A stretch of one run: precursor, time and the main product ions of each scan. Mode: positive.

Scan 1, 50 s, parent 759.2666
* 239.1060 <3>
* 261.0880 <16>
* 283.0699 <100>
* 284.0734 <5>
* 521.1683 <19>
* 522.1709 <3>
* 543.1506 <3>

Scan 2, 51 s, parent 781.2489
* 239.1060 <5>
* 261.0879 <17>
* 283.0699 <100>
* 284.0734 <5>
* 499.1777 <2>
* 521.1572 <3>
* 543.1505 <48>
* 544.1530 <6>

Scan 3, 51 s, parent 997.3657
* 239.1062 <4>
* 261.0880 <26>
* 283.0699 <100>
* 284.0732 <4>
* 499.1877 <3>
* 521.1683 <32>
* 522.1700 <4>
* 543.1511 <5>

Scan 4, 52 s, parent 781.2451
* 239.1058 <4>
* 261.0878 <16>
* 283.0698 <100>
* 284.0732 <5>
* 499.1756 <2>
* 521.1564 <2>
* 543.1503 <45>
* 544.1533 <5>

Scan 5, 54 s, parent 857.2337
* 239.1060 <4>
* 261.0879 <100>
* 262.0914 <8>
* 263.0829 <3>
* 283.0698 <72>
* 284.0733 <3>
* 381.0386 <3>
* 499.1867 <13>
* 500.1903 <3>
* 521.1683 <20>

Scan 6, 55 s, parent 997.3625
* 239.1060 <4>
* 261.0879 <27>
* 262.0922 <3>
* 283.0698 <100>
* 284.0734 <5>
* 499.1863 <3>
* 521.1685 <36>
* 522.1708 <4>
* 543.1510 <5>

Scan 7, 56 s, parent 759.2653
* 239.1059 <4>
* 261.0879 <16>
* 283.0698 <100>
* 284.0733 <5>
* 521.1682 <17>
* 522.1707 <2>
* 543.1501 <3>

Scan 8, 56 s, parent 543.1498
* 261.0878 <14>
* 283.0698 <100>
* 284.0732 <6>
* 304.1001 <3>
* 543.1500 <13>

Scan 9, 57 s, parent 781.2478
* 239.1060 <5>
* 261.0879 <20>
* 283.0698 <100>
* 284.0733 <5>
* 499.1775 <2>
* 521.1559 <3>
* 543.1503 <43>
* 544.1531 <4>

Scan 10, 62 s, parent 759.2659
* 239.1060 <5>
* 261.0879 <16>
* 283.0698 <100>
* 284.0733 <5>
* 521.1681 <15>
* 522.1693 <3>
* 543.1518 <2>

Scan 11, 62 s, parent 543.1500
* 239.1059 <4>
* 261.0879 <18>
* 262.0912 <3>
* 283.0698 <100>
* 284.0733 <7>
* 304.1000 <3>
* 543.1505 <14>

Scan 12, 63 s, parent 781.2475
* 239.1060 <7>
* 261.0879 <22>
* 262.0908 <3>
* 283.0698 <100>
* 284.0737 <5>
* 499.1764 <2>
* 521.1558 <3>
* 543.1504 <47>
* 544.1531 <4>

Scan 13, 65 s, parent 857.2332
* 239.1059 <7>
* 261.0879 <100>
* 262.0915 <6>
* 283.0699 <85>
* 284.0733 <4>
* 381.0388 <4>
* 499.1870 <13>
* 500.1897 <3>
* 521.1683 <28>
* 522.1688 <4>

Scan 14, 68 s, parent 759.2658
* 239.1059 <7>
* 261.0879 <15>
* 283.0698 <100>
* 284.0733 <5>
* 521.1681 <17>
* 522.1680 <2>

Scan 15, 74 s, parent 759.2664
* 239.1060 <11>
* 261.0880 <15>
* 283.0698 <100>
* 284.0733 <5>
* 521.1680 <15>

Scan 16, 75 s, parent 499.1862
* 261.0879 <100>
* 262.0914 <43>
* 263.0829 <41>
* 264.0866 <2>
* 281.0733 <8>
* 283.0697 <3>

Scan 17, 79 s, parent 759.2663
* 239.1060 <12>
* 261.0878 <15>
* 283.0698 <100>
* 284.0733 <4>
* 521.1677 <18>

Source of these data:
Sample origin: Mus musculus
Instrument: Q Exactive
Preparation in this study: Culture extracted with methanol-water (1:1), fractionated by C18 reversed-phase chromatography; fractions analysed on Q Exactive, ESI positive, C18 column, sulfadimethoxine internal standard.
Study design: Primary mouse neuronal cultures were fractionated by C18 reversed-phase chromatography and the collected fractions analysed by untargeted LC-MS/MS.
Extract: methanol-water (1:1), C18 fractions
Material: primary neuronal culture
Method: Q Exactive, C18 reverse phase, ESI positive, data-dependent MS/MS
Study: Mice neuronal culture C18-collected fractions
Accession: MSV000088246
